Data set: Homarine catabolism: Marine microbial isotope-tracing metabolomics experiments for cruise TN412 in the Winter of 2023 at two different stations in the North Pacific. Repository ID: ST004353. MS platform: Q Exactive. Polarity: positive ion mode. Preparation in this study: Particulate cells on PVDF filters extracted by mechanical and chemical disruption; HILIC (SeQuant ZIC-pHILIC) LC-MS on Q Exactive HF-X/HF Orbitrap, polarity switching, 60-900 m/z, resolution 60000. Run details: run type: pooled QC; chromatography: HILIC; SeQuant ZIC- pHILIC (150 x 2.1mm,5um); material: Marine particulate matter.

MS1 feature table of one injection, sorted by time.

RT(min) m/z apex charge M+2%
14.73 64.017 3.6e4 - -
14.73 240.022 3.0e4 - -
14.73 290.975 2.4e4 - -
14.75 98.072 2.4e5 - -
14.78 227.018 2.5e4 - -
14.79 96.958 6.1e4 - -
14.81 253.965 2.9e4 - -
14.82 88.076 2.3e5 - -
14.82 221.024 4.2e4 - -
14.84 62.982 7.0e4 - -
14.84 143.040 7.0e4 - -
14.84 137.082 2.5e4 - -
14.86 268.993 2.4e4 - -
14.89 166.046 1.4e5 - -
14.89 124.044 1.3e5 - -
14.89 143.049 9.2e4 - -
14.89 314.998 3.2e4 - -
14.90 195.975 6.2e4 - -
14.90 125.045 3.0e4 - -
14.93 168.044 2.8e4 - -
14.96 93.070 7.1e4 - -
14.96 64.017 3.0e4 - -
14.98 224.979 2.2e5 - -
14.98 223.945 7.3e4 - -
14.98 164.921 6.3e4 - -
14.98 282.970 4.4e4 - -
14.98 226.976 3.2e4 - -
15.00 75.056 2.0e5 - -
15.00 142.939 1.3e5 - -
15.00 282.030 6.7e4 - -
15.01 470.882 1.1e5 - -
15.01 396.914 7.1e4 - -
15.01 125.071 5.1e4 - -
15.01 494.869 4.1e4 - -
15.01 340.082 2.5e4 - -
15.04 146.980 1.4e5 - -
15.04 284.295 5.7e4 - -
15.04 234.185 3.5e4 - -
15.06 292.014 1.4e5 - -
15.06 260.001 9.0e4 - -
15.06 246.021 6.0e4 - -
15.06 279.019 2.7e4 - -
15.09 137.983 1.6e5 - -
15.09 810.908 7.6e4 - -
15.09 696.915 4.4e4 - -
15.09 277.966 4.0e4 - -
15.09 222.009 2.8e4 - -
15.09 102.034 2.5e4 - -
15.10 391.959 2.1e5 1 26
15.10 580.920 1.8e5 1 48
15.10 880.489 1.4e5 1 51
15.10 467.923 1.4e5 1 -
15.10 366.910 9.3e4 - -
15.10 317.991 8.2e4 1 -
15.10 577.973 7.4e4 - -
15.10 596.997 6.2e4 - -
15.10 60.058 4.4e4 - -
15.10 236.985 4.0e4 - -
15.10 880.988 3.7e4 - -
15.10 651.999 3.0e4 - -
15.12 232.991 2.1e5 - -
15.12 350.932 1.8e5 - -
15.12 292.942 1.1e5 - -
15.12 697.911 8.7e4 - -
15.12 364.014 8.4e4 - -
15.12 96.081 7.5e4 - -
15.12 708.497 6.5e4 1 -
15.12 245.025 6.2e4 - -
15.12 482.966 5.5e4 - -
15.12 766.993 5.3e4 2 -
15.12 593.504 4.9e4 - -
15.12 367.959 4.5e4 - -
15.12 826.985 4.4e4 - -
15.12 448.900 3.4e4 - -
15.12 711.892 2.9e4 - -
15.12 333.969 2.7e4 - -
15.13 345.989 1.3e5 - -
15.13 134.027 1.2e5 - -
15.13 249.020 1.2e5 - -
15.13 135.032 1.2e5 - -
15.13 711.992 7.4e4 - -
15.13 690.971 7.1e4 - -
15.13 241.003 6.8e4 - -
15.13 462.979 5.9e4 - -
15.13 596.897 5.2e4 - -
15.13 94.546 4.5e4 - -
15.13 881.987 4.5e4 2 -
15.13 231.994 3.8e4 - -
15.13 367.971 3.8e4 - -
15.13 290.269 3.0e4 - -
15.13 450.889 2.6e4 - -
15.15 695.914 1.6e5 - -
15.15 134.025 1.0e5 - -
15.15 368.943 8.0e4 - -
15.15 294.975 7.5e4 - -
15.15 278.961 7.0e4 - -
15.15 823.491 6.5e4 1 -
15.15 70.066 5.6e4 - -
15.15 352.929 5.3e4 - -
15.15 232.999 3.6e4 - -
15.15 223.005 2.9e4 - -
15.15 370.940 2.6e4 - -
15.16 223.977 2.2e5 - -
15.16 535.507 1.9e5 1 -
15.16 116.002 1.8e5 - -
15.16 252.977 9.8e4 - -
15.16 466.927 9.5e4 - -
15.16 481.904 7.4e4 - -
15.16 651.001 4.7e4 - -
15.16 252.965 4.6e4 - -
15.16 812.905 4.0e4 - -
15.16 95.044 3.6e4 - -
15.16 179.981 3.4e4 - -
15.16 536.006 3.3e4 - -
15.16 351.933 3.3e4 - -
15.16 161.971 2.7e4 - -
15.16 407.937 2.6e4 - -
15.16 266.007 2.5e4 - -
15.18 765.995 6.7e4 - -
15.18 82.538 6.4e4 - -
15.22 61.040 2.4e5 - -
15.25 103.087 2.7e4 - -
15.27 218.975 1.2e5 - -
15.29 251.991 2.1e5 - -
15.29 221.008 1.7e5 - -
15.29 355.934 2.5e4 - -
15.30 60.045 1.2e5 - -
15.30 77.039 4.0e4 - -
15.32 256.264 1.7e5 1 -
15.33 251.985 7.9e4 - -
15.35 269.018 2.8e4 - -
15.35 112.421 2.5e4 - -
15.37 136.062 3.1e4 - -
15.38 336.326 2.5e4 - -
15.40 142.004 2.7e4 - -
15.41 86.097 7.0e4 - -
15.43 710.475 2.6e4 - -
15.46 98.072 2.1e5 - -
15.46 75.056 1.7e5 - -
15.48 825.469 2.6e4 1 -
15.49 136.022 6.4e4 - -
15.49 228.232 3.7e4 - -
15.53 96.081 4.9e4 - -
15.53 492.324 2.9e4 - -
15.53 767.971 2.4e4 - -
15.54 98.097 6.4e4 - -
15.54 139.988 5.7e4 - -
15.54 597.959 4.3e4 - -
15.54 712.953 3.4e4 - -
15.54 193.002 3.0e4 - -
15.54 827.946 2.9e4 - -
15.54 156.991 2.7e4 - -
15.54 400.245 2.7e4 - -
15.56 98.072 2.3e5 - -
15.56 100.025 1.4e5 - -
15.56 166.046 1.1e5 - -
15.56 60.058 3.9e4 - -
15.56 815.861 3.0e4 - -
15.56 702.866 3.0e4 - -
15.56 581.920 2.5e4 - -
15.56 143.030 2.4e4 - -
15.58 700.870 5.3e4 - -
15.62 472.878 4.5e4 - -
15.62 235.951 3.9e4 - -
15.64 88.076 2.1e5 - -
15.64 486.857 2.9e4 - -
15.64 705.823 2.4e4 - -
15.65 475.837 5.1e4 - -
15.65 585.876 5.0e4 - -
15.65 473.958 3.1e4 - -
15.65 105.045 2.9e4 - -
15.65 383.218 2.8e4 - -
15.67 470.882 1.3e5 1 -
15.67 313.176 2.6e4 - -
15.67 496.866 2.5e4 - -
15.69 95.050 1.4e5 - -
15.69 420.901 4.6e4 - -
15.72 119.069 1.3e5 - -
15.72 373.898 2.9e4 - -
15.73 494.869 5.1e4 - -
15.73 178.986 3.0e4 - -
15.75 195.025 6.9e4 - -
15.77 262.888 6.4e4 - -
15.78 273.948 3.9e4 - -
15.78 257.933 3.9e4 - -
15.78 342.960 2.4e4 - -
15.80 268.992 5.7e4 - -
15.80 354.099 4.0e4 - -
15.80 101.026 3.7e4 - -
15.80 355.888 2.8e4 - -
15.80 412.929 2.7e4 - -
15.80 217.007 2.5e4 - -
15.85 396.914 8.3e4 - -
15.85 343.296 2.6e4 - -
15.90 165.067 5.5e4 - -
15.90 81.045 4.9e4 - -
15.90 401.870 4.8e4 - -
15.90 299.931 4.3e4 - -
15.90 297.897 3.2e4 - -
15.91 142.939 1.4e5 - -
